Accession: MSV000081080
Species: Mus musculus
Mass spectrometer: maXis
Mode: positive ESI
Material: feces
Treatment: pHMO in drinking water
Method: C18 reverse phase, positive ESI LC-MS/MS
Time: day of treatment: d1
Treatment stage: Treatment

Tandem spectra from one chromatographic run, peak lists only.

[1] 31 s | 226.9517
**Dominant [> 50 %]** 163.0577
**Major [15–50 %]** 107.0464 / 116.0477 / 117.0528 / 135.0628 / 144.0436 / 145.0478 / 162.0542
**Minor [4–15 %]** 118.0637 / 134.0596

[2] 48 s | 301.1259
**Dominant [> 50 %]** 301.1255
**Major [15–50 %]** 116.0714
**Minor [4–15 %]** 84.0796 / 86.0982 / 130.0834 / 145.0599 / 148.0799 / 183.1470 / 194.9277 / 229.0605

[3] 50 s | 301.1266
**Dominant [> 50 %]** 301.1253
**Major [15–50 %]** 110.0698
**Minor [4–15 %]** 86.0968 / 98.0559 / 102.0912 / 116.0709 / 150.0532 / 159.1127 / 185.1631 / 239.1779

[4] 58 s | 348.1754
**Dominant [> 50 %]** 285.1362 / 346.1633
**Major [15–50 %]** 184.0767 / 185.0833 / 186.0885 / 189.0865 / 284.1292 / 286.1402
**Minor [4–15 %]** 132.1042 / 171.0787

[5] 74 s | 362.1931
**Dominant [> 50 %]** 200.1271 / 203.1022
**Major [15–50 %]** 114.0571 / 140.0692 / 154.0217 / 164.1061 / 168.0647 / 185.0909 / 197.1295 / 231.0947

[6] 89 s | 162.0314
**Dominant [> 50 %]** 116.0481 / 144.0414
**Major [15–50 %]** 89.0378 / 115.0400 / 117.0317 / 133.0531 / 134.0564 / 143.0367
**Minor [4–15 %]** 117.0538 / 128.0220

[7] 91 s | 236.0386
**Dominant [> 50 %]** 133.0517 / 161.0467 / 162.0547 / 184.0056 / 200.0010
**Major [15–50 %]** 105.0318 / 107.0492 / 178.0484 / 202.0177 / 220.0278

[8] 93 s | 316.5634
**Dominant [> 50 %]** 162.0551
**Major [15–50 %]** 105.0321 / 208.0603 / 210.0439 / 264.0185 / 282.0269
**Minor [4–15 %]** 192.0335 / 218.0116 / 256.0213 / 274.0320

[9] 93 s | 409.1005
**Dominant [> 50 %]** 202.0465 / 230.0426
**Major [15–50 %]** 162.0548
**Minor [4–15 %]** 174.0222 / 203.0532 / 208.0607 / 231.0439 / 236.0231 / 246.0112 / 254.0327

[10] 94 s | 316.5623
**Dominant [> 50 %]** 162.0553
**Major [15–50 %]** 105.0326 / 144.0448 / 208.0616 / 218.0099 / 246.0100 / 274.0325
**Minor [4–15 %]** 192.0319 / 236.0228 / 264.0181

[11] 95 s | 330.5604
**Dominant [> 50 %]** 162.0554
**Major [15–50 %]** 200.0038 / 208.0612 / 264.0191 / 282.0268
**Minor [4–15 %]** 163.0583 / 220.0279 / 236.0243 / 254.0351 / 300.0368

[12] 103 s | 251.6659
**Dominant [> 50 %]** 234.9523
**Major [15–50 %]** 198.9315 / 216.9403 / 235.9500
**Minor [4–15 %]** 99.9828 / 159.0894 / 199.9265 / 207.0772 / 217.9409 / 232.9341

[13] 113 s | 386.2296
**Dominant [> 50 %]** 110.0706 / 265.1143 / 386.2265
**Major [15–50 %]** 130.0862 / 156.0747 / 193.0506 / 247.1072 / 326.2111 / 340.2237 / 363.2328

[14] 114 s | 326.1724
**Dominant [> 50 %]** 110.0716 / 207.1154 / 280.1649
**Major [15–50 %]** 108.0445 / 151.0436 / 205.0114 / 225.1215 / 241.9426 / 281.1007 / 281.1830

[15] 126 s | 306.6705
**Dominant [> 50 %]** 110.0709
**Major [15–50 %]** 176.0817 / 177.0899 / 197.0093 / 221.1052 / 239.1143 / 249.0974 / 267.1066 / 292.1583 / 305.1643

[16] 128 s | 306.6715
**Dominant [> 50 %]** 110.0710 / 176.0845 / 221.1053 / 267.1078
**Major [15–50 %]** 86.0979 / 120.0816 / 135.1153 / 166.0540 / 175.1149 / 239.1150

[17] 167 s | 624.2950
**Dominant [> 50 %]** 622.0295
**Major [15–50 %]** 184.0734 / 540.0053
**Minor [4–15 %]** 110.0693 / 281.1121 / 299.1245 / 413.9798 / 475.9973 / 477.9922 / 558.0115

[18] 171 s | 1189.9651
**Dominant [> 50 %]** 204.0867
**Major [15–50 %]** 138.0549 / 186.0762 / 424.1819 / 502.2463 / 748.3705
**Minor [4–15 %]** 168.0653 / 314.1258 / 615.3338 / 749.3705

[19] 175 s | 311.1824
**Dominant [> 50 %]** 311.1815
**Major [15–50 %]** 107.0469 / 110.0712 / 112.0736 / 120.0791 / 130.0658 / 168.0406 / 193.0882 / 278.0130 / 293.1713

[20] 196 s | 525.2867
**Dominant [> 50 %]** 525.2879
**Minor [4–15 %]** 116.0704 / 120.0811 / 129.1025 / 136.0758 / 185.1649 / 201.1290 / 203.1045 / 215.1407 / 231.1129

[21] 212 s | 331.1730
**Dominant [> 50 %]** 259.1516 / 331.1722
**Minor [4–15 %]** 110.0714 / 135.1154 / 247.0764 / 260.1541 / 273.1671
**Trace [≤ 4 %]** 181.0963 / 201.1282 / 329.1925

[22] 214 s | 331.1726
**Dominant [> 50 %]** 259.1515 / 331.1719
**Minor [4–15 %]** 110.0711 / 143.0905 / 195.1159 / 239.1748 / 247.0760 / 249.0924 / 260.1557 / 269.1945

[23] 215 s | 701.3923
**Dominant [> 50 %]** 701.3936
**Minor [4–15 %]** 86.0975 / 120.0792 / 187.1049 / 215.1378 / 229.1594 / 230.1111 / 243.1336 / 263.1404 / 342.2025

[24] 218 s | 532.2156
**Dominant [> 50 %]** 532.2156
**Minor [4–15 %]** 86.0986 / 116.0692 / 120.0805 / 173.1265 / 197.1275 / 245.1480 / 263.1391
**Trace [≤ 4 %]** 187.1068 / 201.1233

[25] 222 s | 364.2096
**Dominant [> 50 %]** 91.0562 / 251.1255 / 265.1934 / 364.2078
**Major [15–50 %]** 117.0684 / 120.0842 / 121.0981 / 146.0946 / 159.0880 / 295.0968

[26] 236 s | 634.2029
**Dominant [> 50 %]** 536.2359
**Major [15–50 %]** 537.2390
**Minor [4–15 %]** 500.2175 / 518.2271 / 538.2368 / 554.2437
**Trace [≤ 4 %]** 166.0864 / 519.2328 / 539.2440 / 555.2506

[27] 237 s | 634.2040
**Dominant [> 50 %]** 536.2360
**Major [15–50 %]** 537.2393
**Minor [4–15 %]** 500.2150 / 518.2282 / 538.2361 / 554.2460
**Trace [≤ 4 %]** 462.2664 / 519.2301 / 534.2173 / 539.2361

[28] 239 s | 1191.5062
**Dominant [> 50 %]** 462.2686 / 480.2789 / 498.2888
**Major [15–50 %]** 463.2711 / 481.2833 / 499.2932 / 1013.5781
**Minor [4–15 %]** 337.2535 / 516.3000 / 1031.5930

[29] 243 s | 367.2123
**Dominant [> 50 %]** 367.2098
**Major [15–50 %]** 137.0605 / 161.0971 / 169.1020 / 365.1954
**Minor [4–15 %]** 119.0727 / 119.0854 / 185.1354 / 212.1520 / 332.2099

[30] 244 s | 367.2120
**Dominant [> 50 %]** 367.2097
**Major [15–50 %]** 81.0733 / 178.1402
**Minor [4–15 %]** 112.1122 / 119.0856 / 125.0819 / 183.1179 / 215.1129 / 365.1477 / 365.1956

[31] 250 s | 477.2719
**Dominant [> 50 %]** 405.2484 / 477.2716
**Major [15–50 %]** 406.2527
**Minor [4–15 %]** 85.0295 / 333.1746 / 351.1908 / 369.2001
**Trace [≤ 4 %]** 137.0605 / 261.2214 / 279.2321

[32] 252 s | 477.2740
**Dominant [> 50 %]** 405.2516 / 477.2756
**Major [15–50 %]** 406.2549
**Minor [4–15 %]** 91.0547 / 156.0757 / 249.1121 / 263.1393 / 351.1894 / 407.2607 / 419.2662

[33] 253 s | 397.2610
**Dominant [> 50 %]** 397.2611
**Major [15–50 %]** 395.2454
**Minor [4–15 %]** 145.0659 / 145.1036 / 272.1327 / 272.1718 / 359.2730 / 377.2402 / 378.2420 / 379.2475

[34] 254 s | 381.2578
**Dominant [> 50 %]** 119.0862 / 125.0609 / 247.1534 / 357.1787 / 379.2504
**Major [15–50 %]** 107.0504 / 121.1045 / 181.0983 / 245.1043 / 269.1419

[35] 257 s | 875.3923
**Dominant [> 50 %]** 875.3932
**Minor [4–15 %]** 116.0729 / 165.0603 / 177.0557 / 462.2756 / 873.3820
**Trace [≤ 4 %]** 215.1375 / 287.0859 / 395.2420 / 545.3501

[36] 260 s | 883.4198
**Dominant [> 50 %]** 323.0953 / 617.2521
**Major [15–50 %]** 250.1451 / 315.1367 / 324.0983 / 439.1892 / 440.1931 / 589.2565 / 618.2585
**Minor [4–15 %]** 590.2605

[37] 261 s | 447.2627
**Dominant [> 50 %]** 375.2381 / 447.2609
**Major [15–50 %]** 376.2430
**Minor [4–15 %]** 124.0773 / 136.0617 / 140.1078 / 253.1920 / 369.1930
**Trace [≤ 4 %]** 317.1962 / 377.2488

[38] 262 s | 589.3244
**Dominant [> 50 %]** 589.3246
**Major [15–50 %]** 234.1280 / 259.1873 / 275.0800 / 277.0930 / 299.1993 / 503.2209 / 587.2542 / 587.3048
**Minor [4–15 %]** 159.0912

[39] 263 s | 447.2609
**Dominant [> 50 %]** 375.2381 / 447.2597
**Major [15–50 %]** 376.2393
**Minor [4–15 %]** 124.0748 / 140.1060 / 445.2591
**Trace [≤ 4 %]** 136.0640 / 317.1968 / 377.2461 / 414.3386

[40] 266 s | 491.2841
**Dominant [> 50 %]** 419.2623 / 491.2841
**Major [15–50 %]** 420.2654
**Minor [4–15 %]** 209.1317 / 351.1861 / 369.1941 / 421.2666
**Trace [≤ 4 %]** 185.0974 / 351.2282 / 361.2268

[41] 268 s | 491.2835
**Dominant [> 50 %]** 419.2615 / 491.2829
**Major [15–50 %]** 420.2664
**Minor [4–15 %]** 351.1827 / 369.1964 / 421.2707 / 433.2782 / 489.3126
**Trace [≤ 4 %]** 137.0598 / 447.2710

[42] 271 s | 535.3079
**Dominant [> 50 %]** 463.2869 / 535.3087
**Major [15–50 %]** 464.2914
**Minor [4–15 %]** 142.9388 / 410.2887 / 465.2928 / 533.3409
**Trace [≤ 4 %]** 149.0945 / 411.2955 / 533.2147

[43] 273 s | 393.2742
**Dominant [> 50 %]** 93.0693 / 147.0815 / 175.0749 / 201.0904 / 225.1632 / 271.1698 / 377.2266
**Major [15–50 %]** 117.0695 / 215.1075 / 342.2427

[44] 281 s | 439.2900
**Dominant [> 50 %]** 131.0695 / 137.0591 / 308.0697
**Major [15–50 %]** 103.0748 / 119.0884 / 135.0805 / 177.0529 / 250.1464 / 325.1113 / 351.0830

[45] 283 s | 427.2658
**Dominant [> 50 %]** 427.2675
**Major [15–50 %]** 107.0518 / 119.0856 / 145.1016 / 157.1006 / 161.1292 / 171.1190 / 227.1815 / 325.2563 / 351.0911

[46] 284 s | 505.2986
**Dominant [> 50 %]** 433.2766 / 505.2982
**Major [15–50 %]** 434.2799
**Minor [4–15 %]** 213.1630 / 355.2596 / 375.2299 / 435.2804 / 503.3303
**Trace [≤ 4 %]** 199.1453 / 502.3147

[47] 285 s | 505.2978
**Dominant [> 50 %]** 433.2777 / 505.2981
**Minor [4–15 %]** 93.0676 / 175.1458 / 355.2612 / 434.2774 / 503.2971 / 503.3339
**Trace [≤ 4 %]** 107.0863 / 435.2826

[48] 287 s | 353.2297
**Dominant [> 50 %]** 119.0855 / 133.1002 / 353.2274
**Major [15–50 %]** 93.0678 / 95.0858 / 105.0678 / 135.1153 / 145.1006 / 157.0996 / 161.1326

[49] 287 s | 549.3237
**Dominant [> 50 %]** 477.3028 / 549.3247
**Major [15–50 %]** 547.3721
**Minor [4–15 %]** 478.3052
**Trace [≤ 4 %]** 137.0593 / 165.0505 / 175.1125 / 420.2661 / 479.3070 / 546.3317

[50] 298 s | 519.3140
**Dominant [> 50 %]** 447.2934 / 519.3135
**Major [15–50 %]** 448.2953
**Minor [4–15 %]** 449.2978 / 517.3514
**Trace [≤ 4 %]** 142.9391 / 389.2549 / 501.3451 / 516.3364 / 517.2697

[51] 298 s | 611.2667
**Dominant [> 50 %]** 177.0547
**Major [15–50 %]** 145.0293 / 154.9314 / 162.0546 / 172.9428 / 413.2338 / 420.1404 / 437.1673 / 462.2636 / 549.3064

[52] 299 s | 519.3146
**Dominant [> 50 %]** 447.2940 / 519.3148
**Major [15–50 %]** 448.2972
**Trace [≤ 4 %]** 197.1088 / 197.1283 / 215.1182 / 328.2020 / 389.2528 / 449.2974 / 517.3475

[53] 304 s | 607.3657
**Dominant [> 50 %]** 607.3670
**Major [15–50 %]** 535.3475
**Minor [4–15 %]** 166.0863 / 229.1342 / 289.1539 / 299.2087 / 353.2337 / 413.2670 / 414.2632 / 536.3502

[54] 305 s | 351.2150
**Dominant [> 50 %]** 119.0527 / 159.1210 / 175.1482 / 247.1282 / 274.1519 / 335.1915 / 351.2137
**Major [15–50 %]** 131.0495 / 205.0736 / 289.1775

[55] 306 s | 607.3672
**Dominant [> 50 %]** 607.3659
**Major [15–50 %]** 289.1544 / 535.3455
**Minor [4–15 %]** 166.0870 / 168.1006 / 271.1472 / 413.2675 / 536.3493 / 605.3637
**Trace [≤ 4 %]** 273.1252

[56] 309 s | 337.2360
**Dominant [> 50 %]** 337.2359
**Major [15–50 %]** 109.0995 / 145.0992 / 149.0600 / 153.0490 / 161.1342 / 163.0761 / 179.0906 / 189.0884 / 319.2249

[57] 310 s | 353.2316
**Dominant [> 50 %]** 353.2279
**Major [15–50 %]** 95.0852 / 105.0682 / 119.0879 / 145.0954 / 147.1184 / 173.1367 / 179.0366 / 335.1924 / 351.2131

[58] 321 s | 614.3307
**Dominant [> 50 %]** 162.0550
**Major [15–50 %]** 206.0454
**Minor [4–15 %]** 163.0587 / 188.0343 / 207.0495 / 224.0553 / 337.2503 / 355.2635
**Trace [≤ 4 %]** 144.0431 / 356.2607

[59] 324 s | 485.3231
**Dominant [> 50 %]** 485.3207
**Major [15–50 %]** 191.1080 / 444.2109 / 447.2119 / 483.3080
**Minor [4–15 %]** 107.0842 / 135.1152 / 257.1542 / 437.2612 / 483.2657

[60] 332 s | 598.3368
**Dominant [> 50 %]** 146.0597
**Major [15–50 %]** 147.0626 / 162.0555 / 190.0506 / 355.2642 / 457.2518
**Minor [4–15 %]** 188.0711 / 213.1673 / 337.2536 / 462.2689
